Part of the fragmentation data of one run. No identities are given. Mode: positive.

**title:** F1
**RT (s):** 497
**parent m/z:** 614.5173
'614.521','100'
'597.547','4'
'597.369','2'
'579.533','85'
'579.370','2'
'563.348','4'
'429.240','5'
'341.308','37'
'327.293','33'
'313.272','39'
'281.017','3'
'264.271','5'
'100.112','35'
'83.088','4'

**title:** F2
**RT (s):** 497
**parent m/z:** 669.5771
'669.583','100'
'651.652','59'
'633.667','23'
'300.284','8'
'267.285','4'
'59.065','18'

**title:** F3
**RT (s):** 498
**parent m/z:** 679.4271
'679.433','66'
'661.628','2'
'634.606','11'
'623.367','45'
'619.181','10'
'616.603','15'
'567.305','45'
'511.281','2'
'511.247','100'
'455.216','2'
'455.180','17'
'339.284','2'
'262.253','4'
'88.112','1'

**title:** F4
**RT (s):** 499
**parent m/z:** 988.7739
'988.779','100'
'970.762','16'
'930.729','9'
'928.676','4'
'928.591','7'
'907.540','4'
'834.672','3'
'748.523','3'
'646.653','11'
'609.530','5'
'583.511','12'
'308.298','38'
'282.279','18'
'280.266','3'

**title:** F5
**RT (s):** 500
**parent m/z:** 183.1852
'183.185','100'
'141.102','7'
'141.061','4'
'101.113','8'
'99.058','1'
'83.089','3'
'55.058','3'

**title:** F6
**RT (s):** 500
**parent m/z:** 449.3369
'449.336','100'
'366.190','2'
'350.359','5'
'59.062','78'

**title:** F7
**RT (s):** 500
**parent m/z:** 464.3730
'464.379','100'
'447.127','50'
'434.335','48'
'431.099','14'
'425.321','21'
'162.947','4'
'74.099','57'

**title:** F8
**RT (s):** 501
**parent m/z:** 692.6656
'692.668','100'
'674.630','8'
'657.573','6'
'616.596','1'
'593.599','13'
'379.285','1'
'369.330','2'
'327.344','2'
'310.305','3'
'294.282','1'
'280.272','3'
'100.112','2'
'59.080','2'
'59.063','7'

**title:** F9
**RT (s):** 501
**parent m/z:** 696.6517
'696.650','100'
'679.507','3'
'679.445','4'
'651.642','1'
'623.386','2'
'605.615','2'
'581.543','70'
'579.540','6'
'511.239','2'
'408.264','3'
'369.350','5'
'100.113','29'
'83.089','1'
'59.063','3'

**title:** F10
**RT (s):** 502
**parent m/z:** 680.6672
'680.665','100'
'663.453','21'
'662.641','4'
'607.392','5'
'604.604','4'
'551.328','3'
'519.440','4'
'495.264','4'
'491.411','5'
'463.377','3'
'383.317','6'
'381.301','5'
'100.113','3'
'59.063','13'

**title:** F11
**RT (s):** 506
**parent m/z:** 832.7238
'832.722','100'
'789.581','3'
'773.511','15'
'772.622','3'
'772.515','2'
'770.582','4'
'691.596','3'
'649.544','5'
'649.510','12'
'599.496','2'
'516.347','3'
'186.079','5'
'185.079','8'
'184.073','20'

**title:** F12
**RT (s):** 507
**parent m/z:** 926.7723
'926.769','100'
'867.627','26'
'827.683','2'
'827.652','4'
'743.631','7'
'645.468','3'
'629.475','3'
'599.507','2'
'589.401','3'
'463.262','2'
'407.198','7'
'351.141','7'
'243.078','4'
'219.175','2'

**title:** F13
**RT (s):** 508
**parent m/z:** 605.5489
'605.550','100'
'587.597','17'
'368.386','3'
'335.177','8'
'283.284','3'
'279.114','6'
'271.209','5'
'265.270','11'
'264.270','13'
'255.247','4'
'254.249','5'
'237.241','24'
'236.239','42'
'224.238','6'

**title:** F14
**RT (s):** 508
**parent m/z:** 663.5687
'663.562','100'
'645.641','8'
'645.615','3'
'607.389','50'
'576.417','8'
'551.328','31'
'549.488','4'
'495.268','35'
'439.212','3'
'439.199','5'
'369.352','70'
'295.226','9'
'277.218','7'
'175.150','3'

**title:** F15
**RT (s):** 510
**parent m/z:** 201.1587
'201.159','100'
'159.977','5'
'159.967','21'
'159.158','24'
'159.109','14'
'142.089','7'
'142.035','7'
'141.054','7'
'118.942','6'
'117.100','6'
'100.962','17'
'100.042','17'
'98.975','42'
'75.055','14'

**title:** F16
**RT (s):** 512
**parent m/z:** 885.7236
'885.722','100'
'868.674','1'
'867.777','1'
'867.741','2'
'850.701','4'
'825.602','1'
'825.556','1'
'825.524','2'
'786.599','4'
'647.660','1'
'528.306','1'
'462.388','1'
'184.073','2'
'59.062','2'

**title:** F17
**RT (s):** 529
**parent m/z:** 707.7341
'707.739','46'
'690.611','6'
'672.610','12'
'630.534','6'
'620.632','8'
'608.636','100'
'590.646','5'
'590.614','13'
'409.373','5'
'340.355','5'
'337.280','5'
'286.315','5'
'268.299','11'
'88.114','5'

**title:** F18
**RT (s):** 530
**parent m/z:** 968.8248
'968.821','100'
'909.636','1'
'908.625','2'
'908.595','2'
'881.719','30'
'880.728','3'
'851.721','1'
'672.632','1'
'589.561','2'
'561.510','1'
'310.309','3'
'282.280','6'
'184.075','2'
'100.114','2'

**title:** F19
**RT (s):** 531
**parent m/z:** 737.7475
'737.749','100'
'702.580','2'
'650.645','34'
'638.642','4'
'632.635','95'
'620.639','1'
'614.622','9'
'602.624','2'
'579.533','1'
'282.279','3'
'264.269','23'
'252.271','2'
'88.113','36'

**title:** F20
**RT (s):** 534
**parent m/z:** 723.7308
'723.734','100'
'706.537','3'
'663.452','4'
'650.640','21'
'636.646','2'
'632.631','57'
'618.615','4'
'614.627','4'
'370.350','3'
'283.280','4'
'264.268','12'
'184.077','2'
'88.115','2'
'74.098','14'

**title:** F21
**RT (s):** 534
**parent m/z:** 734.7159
'717.601','17'
'635.655','18'
'601.514','8'
'573.492','9'
'547.471','13'
'545.453','15'
'519.441','16'
'517.424','100'
'491.405','8'
'489.397','12'
'439.378','55'
'437.362','35'
'435.349','8'
'261.223','10'

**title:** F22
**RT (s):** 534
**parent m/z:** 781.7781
'781.774','60'
'763.647','12'
'746.622','100'
'728.621','11'
'722.541','28'
'722.485','23'
'722.458','17'
'721.518','14'
'598.559','30'
'598.495','27'
'476.347','25'
'223.046','13'
'184.073','38'
'132.140','52'

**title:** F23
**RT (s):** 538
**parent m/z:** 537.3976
'537.396','100'
'520.156','4'
'459.213','3'
'282.053','9'
'281.049','7'

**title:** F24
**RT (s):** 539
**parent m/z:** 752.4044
'752.409','13'
'711.381','100'
'710.376','4'
'695.357','6'
'665.667','6'
'653.666','39'
'652.661','29'
'647.650','6'
'646.638','3'
'635.648','10'
'634.654','12'
'368.396','3'
'266.290','2'
'88.113','3'

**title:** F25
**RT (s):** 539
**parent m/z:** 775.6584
'775.649','100'
'715.465','65'
'715.434','12'
'676.694','5'
'676.662','29'
'674.656','6'
'658.654','36'
'658.627','12'
'658.593','8'
'640.645','11'
'445.206','18'
'262.249','15'
'184.073','15'
'59.063','8'

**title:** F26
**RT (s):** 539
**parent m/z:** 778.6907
'761.650','10'
'760.638','5'
'743.626','100'
'725.609','11'
'713.568','6'
'679.685','4'
'661.637','4'
'660.655','3'
'646.576','5'
'489.324','4'
'473.329','31'
'461.295','7'
'221.049','20'
'100.113','10'

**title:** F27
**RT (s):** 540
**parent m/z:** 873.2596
'873.270','100'
'786.613','23'
'184.069','23'
'59.067','13'

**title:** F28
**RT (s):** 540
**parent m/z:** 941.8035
'941.796','100'
'924.767','1'
'924.698','1'
'923.767','2'
'906.745','1'
'883.737','1'
'881.606','1'
'881.586','1'
'854.707','2'
'842.701','1'
'685.578','1'
'685.556','2'
'184.073','13'

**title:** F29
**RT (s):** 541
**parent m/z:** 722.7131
'722.712','100'
'704.688','2'
'646.649','3'
'623.656','5'
'607.566','3'
'575.502','4'
'561.489','2'
'505.424','2'
'477.395','2'
'463.377','2'
'449.364','4'
'425.363','8'
'423.349','3'
'59.063','12'

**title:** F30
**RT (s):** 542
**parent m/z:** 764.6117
'665.666','40'
'664.656','9'
'647.652','100'
'646.665','11'
'646.643','10'
'629.638','8'
'623.495','5'
'579.535','65'
'278.287','4'
'265.274','7'
'264.271','8'
'184.073','8'
'102.128','7'
'88.114','4'

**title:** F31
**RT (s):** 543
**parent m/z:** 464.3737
'464.370','100'
'447.117','45'
'343.003','19'
'341.019','13'
'127.085','2'
'88.114','13'
'74.097','66'

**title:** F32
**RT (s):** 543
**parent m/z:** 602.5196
'602.520','100'
'525.207','6'
'252.260','5'
'88.113','42'
'88.075','12'

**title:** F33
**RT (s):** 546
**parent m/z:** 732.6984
'732.699','100'
'715.590','1'
'697.610','3'
'697.570','3'
'645.604','1'
'645.583','1'
'547.334','2'
'411.355','1'
'371.359','6'
'370.353','6'
'369.353','6'
'281.189','1'
'184.073','9'
'88.114','15'

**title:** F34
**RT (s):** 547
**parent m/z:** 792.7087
'792.709','100'
'184.073','1'
'100.113','16'
'83.087','1'

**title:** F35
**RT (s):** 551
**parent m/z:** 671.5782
'671.575','89'
'640.627','4'
'636.601','7'
'369.353','100'
'367.341','7'
'303.232','12'
'273.254','4'
'257.223','5'
'247.245','4'
'243.207','4'
'203.183','4'
'189.166','4'
'161.136','4'
'147.115','4'

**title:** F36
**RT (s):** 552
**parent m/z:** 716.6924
'716.692','100'
'639.614','1'
'434.326','1'
'337.274','1'
'59.063','30'

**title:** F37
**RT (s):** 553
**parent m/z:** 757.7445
'757.743','100'
'755.327','1'
'697.587','5'
'338.246','2'
'337.241','2'
'100.113','66'
'83.087','5'
'55.057','2'

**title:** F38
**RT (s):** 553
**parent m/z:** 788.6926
'771.633','7'
'771.577','7'
'770.723','7'
'687.570','5'
'571.472','4'
'521.456','6'
'469.416','7'
'468.415','9'
'467.400','12'
'369.351','4'
'185.077','12'
'184.074','100'
'100.113','9'

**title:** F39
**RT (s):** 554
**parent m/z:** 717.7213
'640.633','48'
'459.314','8'
'403.221','9'
'369.359','4'
'360.349','9'
'313.276','3'
'282.277','6'
'259.205','14'
'184.072','24'
'60.084','18'
'60.066','8'
'59.063','100'

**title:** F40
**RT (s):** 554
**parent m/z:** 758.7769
'698.598','4'
'338.248','1'
'337.244','2'
'184.073','44'
'101.116','17'
'100.114','100'
'84.091','1'
'83.088','6'
'55.058','2'

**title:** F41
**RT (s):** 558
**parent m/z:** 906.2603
'906.260','100'
'889.234','1'
'651.144','1'
'503.108','2'
'429.089','18'
'415.038','1'
'369.126','1'
'355.071','12'
'341.019','5'
'295.103','1'
'281.051','4'
'266.999','1'
'221.084','4'
'207.032','1'

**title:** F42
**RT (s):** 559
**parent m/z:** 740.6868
'740.688','100'
'723.579','2'
'705.577','1'
'680.604','3'
'658.662','1'
'599.508','4'
'581.526','1'
'100.114','13'
'83.085','1'

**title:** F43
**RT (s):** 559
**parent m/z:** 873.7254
'838.696','10'
'786.646','8'
'786.599','100'
'774.733','5'
'758.561','21'
'756.717','19'
'600.526','16'
'474.447','6'
'184.074','24'
'102.128','9'
'101.119','6'
'100.114','16'
'59.064','11'

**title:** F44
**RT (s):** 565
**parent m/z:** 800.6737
'800.675','100'
'783.643','2'
'782.738','17'
'718.599','15'
'699.477','2'
'583.466','3'
'545.456','2'
'543.442','6'
'518.499','2'
'481.423','3'
'479.407','6'
'264.267','3'
'257.216','2'
'184.073','6'

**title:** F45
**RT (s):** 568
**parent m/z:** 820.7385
'820.736','100'
'818.127','1'
'818.039','1'
'803.769','1'
'785.672','1'
'743.621','1'
'620.467','1'
'542.421','1'
'540.414','1'
'100.113','21'
'83.087','2'

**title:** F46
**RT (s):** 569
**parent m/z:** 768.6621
'751.642','56'
'750.722','28'
'627.545','27'
'627.527','34'
'551.494','34'
'550.485','48'
'549.475','34'
'523.451','38'
'522.454','30'
'470.423','41'
'469.425','28'
'468.404','39'
'465.401','38'
'184.074','100'

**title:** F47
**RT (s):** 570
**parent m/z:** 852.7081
'852.702','100'
'835.682','5'
'835.661','2'
'817.680','2'
'794.611','2'
'770.637','29'
'769.631','2'
'599.503','3'
'597.487','14'
'595.469','4'
'557.459','2'
'555.439','5'
'533.462','3'
'184.073','3'

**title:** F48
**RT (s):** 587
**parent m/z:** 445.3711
'417.376','66'
'341.024','100'
'289.296','92'
'217.123','16'
'102.131','11'
'97.099','21'

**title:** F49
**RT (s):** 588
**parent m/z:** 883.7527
'883.743','100'
'874.708','2'
'866.714','2'
'839.654','1'
'823.695','1'
'798.666','19'
'603.493','2'
'599.502','2'
'598.483','1'
'588.490','1'
'562.490','1'
'561.477','1'
'197.078','1'
'59.063','4'

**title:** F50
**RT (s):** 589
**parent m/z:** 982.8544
'965.863','4'
'965.779','13'
'965.731','29'
'924.758','8'
'924.716','29'
'924.690','12'
'900.711','100'
'899.747','4'
'897.716','4'
'897.675','11'
'824.704','6'
'824.673','18'
'100.111','8'
'88.112','11'

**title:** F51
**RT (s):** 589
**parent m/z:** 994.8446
'994.838','100'
'991.659','2'
'977.767','11'
'697.528','9'
'697.495','2'
'675.528','3'
'673.519','2'
'673.497','2'
'649.519','25'
'647.500','8'
'621.497','3'
'337.266','1'
'311.234','1'
'100.113','3'

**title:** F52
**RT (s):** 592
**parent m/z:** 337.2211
'337.222','100'
'295.174','8'
'279.094','8'
'254.149','47'
'253.099','8'
'238.156','7'
'236.140','35'
'193.062','10'
'166.099','15'
'134.035','27'
'104.996','7'
'100.110','7'
'84.078','9'
'59.067','17'

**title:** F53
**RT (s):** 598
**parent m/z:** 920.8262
'903.744','66'
'885.733','7'
'647.505','7'
'625.519','24'
'623.503','67'
'621.488','40'
'601.518','98'
'599.503','100'
'597.487','9'
'573.488','12'
'339.290','10'
'337.275','16'
'287.238','8'
'285.221','7'

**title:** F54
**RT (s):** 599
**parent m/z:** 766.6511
'749.642','20'
'625.546','25'
'581.527','24'
'577.506','18'
'574.578','24'
'549.488','26'
'521.448','39'
'495.437','16'
'493.432','52'
'467.409','100'
'393.300','15'
'184.075','38'
'133.100','11'
'102.126','29'

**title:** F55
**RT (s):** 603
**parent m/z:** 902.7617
'899.914','5'
'624.505','10'
'622.489','8'
'621.487','5'
'620.475','9'
'602.522','4'
'591.533','9'
'100.113','100'
'83.087','8'

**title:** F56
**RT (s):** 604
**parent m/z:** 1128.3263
'1128.317','100'
'1111.274','4'
'577.129','2'
'503.098','3'
'489.048','2'
'429.088','12'
'415.037','2'
'355.068','12'
'341.015','3'
'295.109','3'
'281.050','5'
'221.082','3'
'207.030','1'
'147.067','1'

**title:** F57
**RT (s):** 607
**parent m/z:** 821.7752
'604.536','42'
'603.534','14'
'578.521','38'
'576.505','80'
'575.502','35'
'550.491','31'
'549.486','14'
'548.476','93'
'547.472','47'
'524.475','100'
'523.472','56'
'522.459','70'
'521.456','44'
'520.442','15'

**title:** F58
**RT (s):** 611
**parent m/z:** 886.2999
'886.299','100'
'877.729','17'
'868.746','9'
'867.830','55'
'613.895','25'
'612.510','8'
'587.600','12'
'586.488','7'
'581.836','71'
'565.506','8'
'564.518','6'
'564.504','14'
'563.503','18'
'264.268','8'

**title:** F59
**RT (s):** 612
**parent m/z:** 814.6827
'814.682','100'
'796.674','3'
'745.486','2'
'629.554','2'
'185.071','3'
'184.073','34'

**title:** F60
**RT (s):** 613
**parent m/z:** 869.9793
'839.705','96'
'599.517','60'
'596.481','80'
'589.511','100'
'577.510','99'
'570.566','59'
'264.267','67'
'252.269','26'
'88.074','15'

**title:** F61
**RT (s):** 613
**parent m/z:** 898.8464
'881.756','89'
'863.747','15'
'627.533','4'
'625.518','17'
'603.531','58'
'601.516','97'
'599.501','100'
'597.487','5'
'575.503','17'
'339.290','10'
'337.275','5'
'265.253','5'
'263.237','7'
'261.222','8'

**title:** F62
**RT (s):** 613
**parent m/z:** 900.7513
'883.766','72'
'865.757','10'
'627.525','8'
'626.524','6'
'605.541','33'
'604.538','29'
'603.526','87'
'602.523','74'
'601.512','100'
'600.507','75'
'599.503','25'
'577.509','6'
'576.505','6'
'339.287','4'

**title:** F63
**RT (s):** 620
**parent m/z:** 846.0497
'828.810','70'
'550.482','43'
'548.472','100'
'265.271','75'
'184.076','8'

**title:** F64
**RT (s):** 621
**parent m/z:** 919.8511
'919.843','23'
'615.898','15'
'614.895','100'
'613.893','37'
'612.884','3'
'88.113','2'

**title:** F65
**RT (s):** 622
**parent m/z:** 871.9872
'600.512','60'
'598.524','60'
'598.491','100'
'575.511','93'
'574.592','20'
'574.505','39'
'573.503','39'
'572.459','20'
'265.269','13'
'184.074','6'

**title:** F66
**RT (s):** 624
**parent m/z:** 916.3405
'916.341','100'
'614.896','4'
'613.893','29'
'612.887','66'
'611.881','74'
'610.875','8'

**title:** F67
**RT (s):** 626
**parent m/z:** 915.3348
'915.333','100'
'896.876','3'
'627.538','1'
'615.542','1'
'614.896','1'
'613.890','9'
'612.884','27'
'611.877','42'
'610.870','40'
'609.863','4'
'603.530','2'
'601.520','3'
'599.502','2'
'577.522','1'

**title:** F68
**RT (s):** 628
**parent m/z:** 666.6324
'371.359','78'
'370.357','100'
'369.352','45'
'368.339','5'
'367.340','2'
'244.216','3'
'233.224','2'
'204.183','2'
'162.136','2'
'161.133','3'
'149.130','2'
'148.121','2'
'147.116','3'
'135.117','2'

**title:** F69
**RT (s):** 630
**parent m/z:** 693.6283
'693.629','46'
'676.603','3'
'372.363','42'
'371.360','100'
'370.357','94'
'369.352','28'
'260.244','2'
'245.219','2'
'244.216','2'
'162.136','2'
'161.132','3'
'148.121','3'
'147.117','3'
'135.118','2'

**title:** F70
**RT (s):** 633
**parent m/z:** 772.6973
'772.694','100'
'264.269','1'
'184.073','4'
'100.113','27'
'83.087','3'
'55.063','1'

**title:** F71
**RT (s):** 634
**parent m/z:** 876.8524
'874.000','3'
'859.777','12'
'605.546','7'
'603.534','84'
'579.531','21'
'579.094','4'
'578.527','1'
'577.518','100'
'575.504','26'
'339.291','3'
'313.275','3'
'265.254','6'
'247.243','2'
'239.238','2'

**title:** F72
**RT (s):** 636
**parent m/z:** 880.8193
'880.814','100'
'863.782','1'
'634.591','1'
'607.550','9'
'606.542','14'
'605.541','5'
'604.536','3'
'582.546','3'
'581.536','10'
'580.529','18'
'579.525','15'
'578.518','8'
'577.519','3'
'550.492','2'

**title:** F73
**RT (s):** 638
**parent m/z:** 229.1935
'229.197','100'
'187.098','4'
'170.967','6'
'168.987','12'
'131.088','10'
'127.955','17'
'105.073','6'
'100.077','9'
'95.964','6'

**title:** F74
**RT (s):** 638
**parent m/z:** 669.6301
'669.627','55'
'372.363','39'
'371.359','100'
'370.355','73'
'369.352','23'
'260.245','2'
'245.216','2'
'244.213','2'
'163.141','2'
'162.135','2'
'161.133','3'
'149.129','2'
'148.120','2'
'147.116','2'

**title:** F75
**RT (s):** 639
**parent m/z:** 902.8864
'885.791','12'
'884.879','3'
'629.550','11'
'607.564','4'
'605.549','48'
'603.533','100'
'601.518','49'
'579.534','5'
'577.518','10'
'575.502','5'
'341.305','2'
'339.290','4'
'265.252','2'
'263.237','2'

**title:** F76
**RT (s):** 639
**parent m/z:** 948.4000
'948.394','100'
'644.951','17'
'644.938','3'
'643.946','8'
'643.921','13'
'612.885','27'
'611.918','2'
'611.871','12'
'100.113','14'
'88.116','5'
'74.098','4'

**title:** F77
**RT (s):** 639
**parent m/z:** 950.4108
'950.412','100'
'645.946','62'
'645.909','3'
'644.937','11'
'614.888','7'
'613.900','8'
'613.875','5'
'612.886','5'
'102.133','3'

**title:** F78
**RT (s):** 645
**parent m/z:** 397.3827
'397.384','100'
'380.167','2'
'243.212','2'
'189.166','4'
'175.150','5'
'173.036','3'
'161.132','10'
'147.119','11'
'135.113','8'
'116.147','1'
'109.100','3'
'88.114','2'
'85.103','1'
'79.055','1'

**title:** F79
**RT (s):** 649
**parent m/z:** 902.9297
'885.788','5'
'629.547','5'
'605.549','15'
'603.534','100'
'602.520','2'
'601.516','16'
'577.521','4'
'575.505','1'
'339.289','1'
'265.252','1'

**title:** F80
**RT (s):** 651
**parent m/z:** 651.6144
'651.608','100'
'389.341','1'
'375.328','4'
'369.351','36'
'363.326','24'
'349.310','3'
'301.291','1'
'287.274','2'
'259.242','1'
'243.208','3'
'233.227','1'
'203.181','1'
'149.131','1'
'81.071','3'

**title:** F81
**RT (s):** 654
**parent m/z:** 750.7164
'750.712','100'
'715.576','1'
'663.440','1'
'382.236','1'
'382.215','1'
'381.229','1'
'370.354','4'
'369.351','2'
'322.211','1'
'321.216','1'
'100.113','41'
'88.114','4'
'83.086','2'
'55.058','1'

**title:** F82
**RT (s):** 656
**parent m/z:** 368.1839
'368.187','100'
'351.244','24'
'333.969','24'
'307.954','34'
'307.922','80'
'287.275','33'
'256.908','21'
'199.964','18'
'178.112','26'
'121.103','22'
'107.961','14'
'102.126','13'
'102.093','59'
'88.113','55'

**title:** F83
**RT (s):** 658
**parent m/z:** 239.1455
'239.143','100'
'197.110','6'
'197.089','26'
'170.091','8'
'169.100','31'
'163.076','55'
'155.050','15'
'154.087','5'
'127.048','19'
'110.029','17'
'105.031','19'
'89.114','7'
'84.082','5'
'59.054','6'

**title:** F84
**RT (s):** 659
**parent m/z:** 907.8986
'904.946','2'
'890.825','2'
'662.614','2'
'634.585','18'
'633.582','7'
'608.568','64'
'607.566','34'
'606.553','100'
'605.549','57'
'580.537','2'
'578.522','14'
'577.519','8'
'550.491','3'
'549.487','2'

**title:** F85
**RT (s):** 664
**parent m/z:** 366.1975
'366.197','28'
'314.920','7'
'289.152','2'
'282.199','3'
'279.094','100'
'265.124','2'
'263.016','9'
'262.001','3'
'254.899','3'
'239.162','3'
'223.105','7'
'201.045','16'
'88.113','37'
'88.081','3'

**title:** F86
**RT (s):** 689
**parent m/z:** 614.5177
'614.521','100'
'597.464','7'
'597.408','2'
'597.386','3'
'579.385','11'
'579.366','7'
'563.340','6'
'549.328','3'
'309.048','5'
'295.028','2'
'281.043','2'
'281.016','7'
'267.011','6'
'100.113','33'

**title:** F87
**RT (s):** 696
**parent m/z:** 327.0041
'266.989','5'
'251.043','4'
'251.000','49'
'244.956','3'
'233.035','4'
'228.095','4'
'215.027','8'
'174.992','55'
'153.070','6'
'152.063','6'
'151.057','2'
'98.985','100'
'88.114','2'
'80.975','3'

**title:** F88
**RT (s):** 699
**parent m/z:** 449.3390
'449.340','100'
'389.026','3'
'366.217','5'
'328.961','2'
'100.112','2'
'88.114','4'
'59.063','47'

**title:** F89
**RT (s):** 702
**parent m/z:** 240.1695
'240.169','29'
'198.954','4'
'198.122','7'
'198.092','10'
'195.123','6'
'181.101','3'
'180.979','41'
'164.078','5'
'156.075','4'
'149.023','6'
'127.087','100'
'121.965','3'
'85.041','48'
'84.084','3'

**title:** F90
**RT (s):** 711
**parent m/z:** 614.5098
'614.518','100'
'597.449','2'
'597.391','5'
'579.538','2'
'579.378','13'
'563.345','11'
'551.299','2'
'549.326','3'
'309.048','2'
'295.030','3'
'281.015','8'
'267.000','2'
'252.982','2'
'100.113','25'

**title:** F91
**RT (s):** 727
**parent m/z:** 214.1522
'214.154','53'
'197.129','37'
'172.988','100'
'172.109','7'
'155.082','16'
'154.978','30'
'131.961','4'
'127.087','28'
'113.951','46'
'113.036','23'
'112.968','20'
'85.042','12'
'71.943','4'
'69.964','8'

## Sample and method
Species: Homo sapiens
Study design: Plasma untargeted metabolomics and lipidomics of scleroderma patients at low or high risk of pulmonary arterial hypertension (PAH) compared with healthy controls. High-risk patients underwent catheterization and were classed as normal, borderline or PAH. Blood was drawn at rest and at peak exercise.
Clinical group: scleroderma, low risk of PAH
Method: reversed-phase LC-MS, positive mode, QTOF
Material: plasma
Treatment: rest
Data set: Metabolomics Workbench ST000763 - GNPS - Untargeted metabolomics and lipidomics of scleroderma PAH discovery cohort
